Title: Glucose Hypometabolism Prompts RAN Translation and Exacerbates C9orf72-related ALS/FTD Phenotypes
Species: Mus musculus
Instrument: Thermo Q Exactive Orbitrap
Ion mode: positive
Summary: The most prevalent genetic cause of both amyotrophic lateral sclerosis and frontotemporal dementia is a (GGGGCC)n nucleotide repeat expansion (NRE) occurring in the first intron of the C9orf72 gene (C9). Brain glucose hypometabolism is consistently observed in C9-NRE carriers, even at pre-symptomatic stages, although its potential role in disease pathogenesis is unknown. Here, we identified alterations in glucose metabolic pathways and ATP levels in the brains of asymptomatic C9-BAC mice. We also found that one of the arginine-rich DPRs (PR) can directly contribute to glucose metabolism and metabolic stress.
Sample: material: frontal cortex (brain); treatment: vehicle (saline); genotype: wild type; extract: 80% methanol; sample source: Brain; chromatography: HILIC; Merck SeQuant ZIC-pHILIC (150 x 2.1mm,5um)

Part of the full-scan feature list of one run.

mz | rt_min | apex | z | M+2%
163.111 | 2.17 | 1.0e5 | - | -
241.104 | 2.17 | 8.2e4 | - | -
222.184 | 2.17 | 6.8e4 | - | -
200.164 | 2.17 | 6.5e4 | - | -
155.070 | 2.17 | 6.1e4 | - | -
264.179 | 2.17 | 5.8e4 | - | -
275.148 | 2.17 | 4.5e4 | - | -
210.184 | 2.17 | 4.5e4 | - | -
318.190 | 2.17 | 4.4e4 | - | -
328.195 | 2.17 | 4.2e4 | - | -
244.154 | 2.17 | 4.1e4 | - | -
279.092 | 2.17 | 3.2e4 | - | -
312.236 | 2.17 | 3.2e4 | - | -
175.132 | 2.19 | 2.5e5 | - | -
208.169 | 2.19 | 1.8e5 | - | -
405.244 | 2.19 | 9.4e4 | - | -
272.132 | 2.19 | 6.1e4 | - | -
211.168 | 2.19 | 6.0e4 | - | -
242.174 | 2.19 | 5.4e4 | - | -
225.148 | 2.19 | 4.6e4 | - | -
223.168 | 2.19 | 4.3e4 | - | -
696.434 | 2.19 | 4.1e4 | - | -
218.153 | 2.19 | 4.0e4 | - | -
231.122 | 2.19 | 3.9e4 | - | -
286.236 | 2.19 | 3.8e4 | - | -
310.184 | 2.19 | 3.7e4 | - | -
141.090 | 2.19 | 3.6e4 | - | -
153.090 | 2.19 | 3.5e4 | - | -
199.132 | 2.19 | 3.4e4 | - | -
216.122 | 2.19 | 3.0e4 | - | -
226.143 | 2.19 | 3.0e4 | - | -
261.132 | 2.21 | 1.5e5 | - | -
608.383 | 2.21 | 1.0e5 | - | -
302.267 | 2.21 | 9.6e4 | - | -
240.180 | 2.21 | 7.9e4 | - | -
211.132 | 2.21 | 7.2e4 | - | -
243.206 | 2.21 | 6.9e4 | - | -
198.184 | 2.21 | 6.3e4 | - | -
652.409 | 2.21 | 5.7e4 | - | -
185.114 | 2.21 | 5.7e4 | - | -
240.195 | 2.21 | 5.5e4 | - | -
246.169 | 2.21 | 5.2e4 | - | -
240.159 | 2.21 | 3.8e4 | - | -
254.174 | 2.21 | 3.7e4 | - | -
264.158 | 2.21 | 3.5e4 | - | -
312.217 | 2.21 | 3.2e4 | - | -
256.189 | 2.21 | 3.0e4 | - | -
131.106 | 2.21 | 2.8e4 | - | -
304.283 | 2.23 | 2.9e5 | 1 | -
309.236 | 2.23 | 2.0e5 | - | -
208.154 | 2.23 | 1.9e5 | - | -
564.357 | 2.23 | 1.6e5 | 1 | -
296.169 | 2.23 | 1.6e5 | - | -
194.153 | 2.23 | 1.5e5 | - | -
227.163 | 2.23 | 1.3e5 | - | -
289.140 | 2.23 | 1.1e5 | - | -
251.195 | 2.23 | 1.0e5 | - | -
284.169 | 2.23 | 8.8e4 | - | -
271.151 | 2.23 | 6.9e4 | - | -
115.075 | 2.23 | 6.9e4 | - | -
279.143 | 2.23 | 6.1e4 | - | -
214.143 | 2.23 | 5.4e4 | - | -
301.124 | 2.23 | 5.2e4 | - | -
228.159 | 2.23 | 5.1e4 | - | -
222.148 | 2.23 | 4.8e4 | - | -
238.098 | 2.23 | 4.8e4 | - | -
83.057 | 2.23 | 4.0e4 | - | -
314.216 | 2.23 | 3.6e4 | - | -
202.107 | 2.23 | 3.4e4 | - | -
206.117 | 2.23 | 3.4e4 | - | -
172.111 | 2.23 | 3.0e4 | - | -
232.132 | 2.23 | 2.7e4 | - | -
299.160 | 2.25 | 2.7e5 | - | -
191.127 | 2.25 | 2.2e5 | - | -
270.190 | 2.25 | 9.9e4 | - | -
173.164 | 2.25 | 7.0e4 | - | -
196.169 | 2.25 | 6.1e4 | - | -
224.163 | 2.25 | 5.8e4 | - | -
150.127 | 2.25 | 4.8e4 | - | -
204.138 | 2.25 | 4.5e4 | - | -
251.124 | 2.25 | 4.0e4 | - | -
267.156 | 2.25 | 4.0e4 | - | -
282.190 | 2.25 | 4.0e4 | - | -
214.122 | 2.25 | 3.5e4 | - | -
250.143 | 2.25 | 3.5e4 | - | -
254.210 | 2.25 | 3.4e4 | - | -
520.331 | 2.28 | 2.6e5 | 1 | -
216.195 | 2.28 | 1.5e5 | - | -
236.164 | 2.28 | 1.1e5 | - | -
240.143 | 2.28 | 1.1e5 | - | -
237.169 | 2.28 | 1.1e5 | - | -
226.179 | 2.28 | 8.5e4 | - | -
206.153 | 2.28 | 8.4e4 | - | -
244.130 | 2.28 | 5.5e4 | - | -
227.103 | 2.28 | 4.6e4 | - | -
223.117 | 2.28 | 3.9e4 | - | -
234.148 | 2.28 | 3.6e4 | - | -
290.159 | 2.28 | 3.0e4 | - | -
232.145 | 2.28 | 2.8e4 | - | -
191.142 | 2.30 | 1.4e5 | - | -
